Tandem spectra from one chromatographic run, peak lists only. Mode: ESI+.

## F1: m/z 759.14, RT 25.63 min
strong (>30%): 298.53 358.32 428.92 502.88
medium (5-30%): 238.63 266.97 281.03 282.66 296.19 297.45 312.67 324.89 344.67 414.96 587.75 669.62
weak (<5%): 266.29 326.52 330.11 342.48 354.97 359.12 370.79 372.60 398.88 404.69 460.09 518.79 677.56 686.23

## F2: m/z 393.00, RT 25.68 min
strong (>30%): 149.02 150.08 166.69 278.70 279.73
medium (5-30%): 112.51 162.93 167.76 260.50 261.53 280.73
weak (<5%): 113.67 151.19 163.97 168.59 180.47 259.05 262.46

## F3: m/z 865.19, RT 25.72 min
strong (>30%): 474.96 506.37
medium (5-30%): 334.42 338.99 348.80 352.47 366.41 380.68 480.56 490.45 491.48 492.37 504.26 505.34
weak (<5%): 317.02 351.70 362.65 363.91 365.58 379.95 393.62 394.47 469.18 489.59 511.13 715.00 751.95 802.99 805.78 829.35 847.46

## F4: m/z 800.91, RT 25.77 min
strong (>30%): 649.61 689.17 704.25

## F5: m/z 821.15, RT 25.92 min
strong (>30%): 686.95 821.39
medium (5-30%): 458.69 503.87 575.87 663.48 671.99 775.34 798.42
weak (<5%): 632.07

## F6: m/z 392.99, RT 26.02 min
strong (>30%): 148.98 150.00 166.75 279.72
medium (5-30%): 150.97 162.84 167.72 168.86 261.33 278.84 280.63
weak (<5%): 112.70 181.04 181.73 259.93 260.55

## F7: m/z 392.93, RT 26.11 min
strong (>30%): 149.00 150.01 166.69 167.76 278.76 279.69
medium (5-30%): 180.63 181.80 260.21 260.98 261.70
weak (<5%): 163.07 277.93 280.87

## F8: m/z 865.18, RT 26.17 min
strong (>30%): 475.00 491.30 492.22 506.29
medium (5-30%): 316.92 334.54 348.68 351.94 352.60 366.35 380.15 486.89 489.94 505.10
weak (<5%): 308.77 350.26 364.15 364.97 368.42 380.80 394.60 467.59 479.77 480.43 483.69 488.13 502.72 503.75 507.31 521.17 533.99 615.03 690.34 706.96

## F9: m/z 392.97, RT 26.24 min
strong (>30%): 148.99 149.98 166.71 278.70 279.69
medium (5-30%): 151.18 163.05 167.69 260.34 261.28 261.98 280.73
weak (<5%): 113.67 168.85 393.15

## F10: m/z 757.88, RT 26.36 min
strong (>30%): 284.66 298.62 460.37 502.76 625.04
medium (5-30%): 266.85 297.93 358.40 374.90 411.07 428.89 488.20 505.48 581.91 676.10 676.86 696.24
weak (<5%): 312.74 646.24

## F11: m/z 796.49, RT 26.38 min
strong (>30%): 661.87 777.17 796.60
medium (5-30%): 310.80 484.46 541.39 572.40 625.07 732.04 778.57

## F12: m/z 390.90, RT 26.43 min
strong (>30%): 149.02 166.74 278.74
medium (5-30%): 180.79 260.51
weak (<5%): 112.69 162.88 277.48

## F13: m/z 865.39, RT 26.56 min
strong (>30%): 334.56 352.42 475.08 491.52 506.03 506.66
medium (5-30%): 316.87 348.65 366.45 380.43 474.41 486.81 490.23 492.47 505.08 670.64
weak (<5%): 307.94 322.81 353.70 360.01 363.02 365.60 369.05 394.72 426.13 479.45 481.31 482.15 488.18 494.61 502.51 503.99 529.23 617.11 706.99 802.35

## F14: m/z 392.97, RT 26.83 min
strong (>30%): 149.01 150.04 166.76 278.70 279.73
medium (5-30%): 162.99 165.99 167.75 260.40 261.49 280.79
weak (<5%): 113.08 150.87 168.84 177.53 181.72 182.91 259.20 262.78 369.92

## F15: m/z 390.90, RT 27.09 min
strong (>30%): 148.99 166.75 278.74
medium (5-30%): 180.76 260.62
weak (<5%): 112.55 148.37 163.02 259.85 278.10

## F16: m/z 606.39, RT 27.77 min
strong (>30%): 426.08 493.62 549.58 594.93 596.11
medium (5-30%): 257.52 278.54 306.51 314.02 362.77 368.69 369.80 370.69 381.99 384.67 402.10 410.49 424.98 482.93 492.95 497.67 513.89 514.90
weak (<5%): 268.34 312.88 329.20 357.81 381.14 409.70 418.85 437.35 447.21 478.64 550.33 597.07 601.43

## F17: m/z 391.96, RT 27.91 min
strong (>30%): 148.99 166.71 278.73
medium (5-30%): 260.52
weak (<5%): 112.64 162.97 277.84

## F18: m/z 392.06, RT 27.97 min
strong (>30%): 148.99 166.75 278.68
medium (5-30%): 150.02 260.45
weak (<5%): 112.73 162.94 180.71 277.69 279.80

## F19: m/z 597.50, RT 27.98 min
strong (>30%): 354.64 417.39 466.76 485.09 498.41 579.03 594.79
medium (5-30%): 177.64 186.63 193.53 242.60 249.54 298.50 305.65 353.23 361.39 371.98 372.68 385.45 386.25 422.94 448.72 454.99 462.89 467.80 480.55 481.45 482.99 483.99 497.61 507.13 540.54 541.68 573.61 579.94
weak (<5%): 440.59

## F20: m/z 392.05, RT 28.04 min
strong (>30%): 149.00 166.75 278.72
medium (5-30%): 260.38
weak (<5%): 112.60 163.05 165.96 180.86 279.82

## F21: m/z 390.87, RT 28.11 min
strong (>30%): 148.99 166.74 278.74
medium (5-30%): 180.67 260.34
weak (<5%): 112.54 162.86 259.55 278.00

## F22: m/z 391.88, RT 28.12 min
strong (>30%): 148.96 166.72 278.70
medium (5-30%): 180.77 259.80 260.50
weak (<5%): 112.64 162.92

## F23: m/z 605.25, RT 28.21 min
strong (>30%): 425.46 493.07 549.20 595.00
medium (5-30%): 250.36 313.56 361.74 362.60 369.53 382.48 388.34 402.58 436.90 446.84 482.72 496.40 513.55 594.37
weak (<5%): 194.61 210.19 257.88 278.94 314.18 348.11 365.76 384.88 391.14 410.21 418.18 431.39 462.41 464.43 500.04 514.34 537.56 540.73

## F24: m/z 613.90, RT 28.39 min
strong (>30%): 200.49 462.90 498.07 575.14
medium (5-30%): 357.80 368.98 417.80 433.14 463.59 477.95 494.24 498.96 512.48 529.41 532.42 566.73 576.20 587.40
weak (<5%): 238.15 437.80 610.93

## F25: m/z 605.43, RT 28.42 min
strong (>30%): 493.34 549.29 594.92
medium (5-30%): 362.72 366.27 369.71 409.84 417.80 424.53 425.84 436.70 462.34 464.14 482.90 484.28 494.95 576.68 578.47 595.95
weak (<5%): 313.57 354.09 385.27 402.20

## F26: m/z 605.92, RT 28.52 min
strong (>30%): 418.58 549.36 595.02
medium (5-30%): 194.18 246.88 305.75 334.56 353.68 362.30 391.95 410.11 425.59 426.27 437.98 464.40 476.80 481.58 482.89 483.94 484.76 493.42 514.96 595.97 596.83
weak (<5%): 303.94 363.20 369.54 371.80 381.68 417.18 447.67 469.36 478.83 518.31

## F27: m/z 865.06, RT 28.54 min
strong (>30%): 334.66 352.31 370.21 475.08 490.47 491.59 492.40 506.40
medium (5-30%): 380.69 394.02 486.66 576.24 828.69 864.90

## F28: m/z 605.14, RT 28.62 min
strong (>30%): 194.38 482.63 492.99 549.09 594.97
medium (5-30%): 334.83 361.47 416.12 418.59 424.42 426.41 460.67 596.24
weak (<5%): 437.42 582.43

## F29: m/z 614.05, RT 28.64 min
strong (>30%): 193.13 306.45 377.94 462.74 498.92 575.17 576.04
medium (5-30%): 194.07 220.63 265.43 307.66 314.13 362.07 368.88 405.25 417.79 418.97 436.69 457.04 463.35 477.02 481.71 494.04 496.14 496.91 497.57 499.97 518.42 555.40 566.78 569.01 588.87 589.98 591.57 610.00 610.86

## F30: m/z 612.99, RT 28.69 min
strong (>30%): 192.93 340.69 361.33 498.09 556.31 609.93
medium (5-30%): 356.00 358.10 480.92 512.94
weak (<5%): 463.94

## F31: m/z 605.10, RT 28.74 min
strong (>30%): 362.16 492.98 595.02
medium (5-30%): 194.40 236.41 248.70 365.52 436.74 464.02 482.88 498.84 549.22 594.22
weak (<5%): 351.91 353.80 567.14

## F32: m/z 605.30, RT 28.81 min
strong (>30%): 425.64 493.05 549.17 595.05
medium (5-30%): 250.00 306.46 334.67 344.13 409.97 418.25 446.98 463.16 482.96 590.71
weak (<5%): 416.41 417.37 436.74 496.77 596.07

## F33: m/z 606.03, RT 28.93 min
strong (>30%): 362.90 410.12 418.19 493.45 549.28 595.11 595.90
medium (5-30%): 250.63 297.89 303.33 306.65 313.55 353.47 359.90 419.40 425.33 426.31 464.94 482.60 483.92 550.15 597.15
weak (<5%): 260.96 352.64 388.27 437.49 483.29

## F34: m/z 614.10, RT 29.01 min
strong (>30%): 436.88 456.69 462.99 498.63 500.23 574.93
medium (5-30%): 221.02 238.75 239.83 250.67 306.17 318.65 341.71 345.16 350.20 357.67 361.77 368.75 386.18 386.96 390.03 418.18 445.01 446.77 454.73 476.96 480.84 481.84 496.98 556.99 568.52 569.18 576.08 587.07 605.83 610.88

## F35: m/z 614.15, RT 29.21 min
strong (>30%): 436.77 463.02 498.93 575.06 575.94 610.85
medium (5-30%): 201.65 262.35 305.68 306.90 314.03 318.49 322.11 338.24 342.22 344.69 362.06 386.60 391.12 400.28 404.49 417.89 419.99 454.81 456.86 461.98 477.08 480.21 480.87 498.14 569.05 583.11 598.07 609.78
weak (<5%): 324.83 500.90

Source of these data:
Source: Pseudomonas aeruginosa
Instrument: LCQ Advantage
Strain: PA14
Treatment: taurolithocholic acid (TLCA)
Study: Biofilm inhibitor taurolithocholic acid alters colony morphology, specialized metabolism, and virulence of Pseudomonas aeruginosa
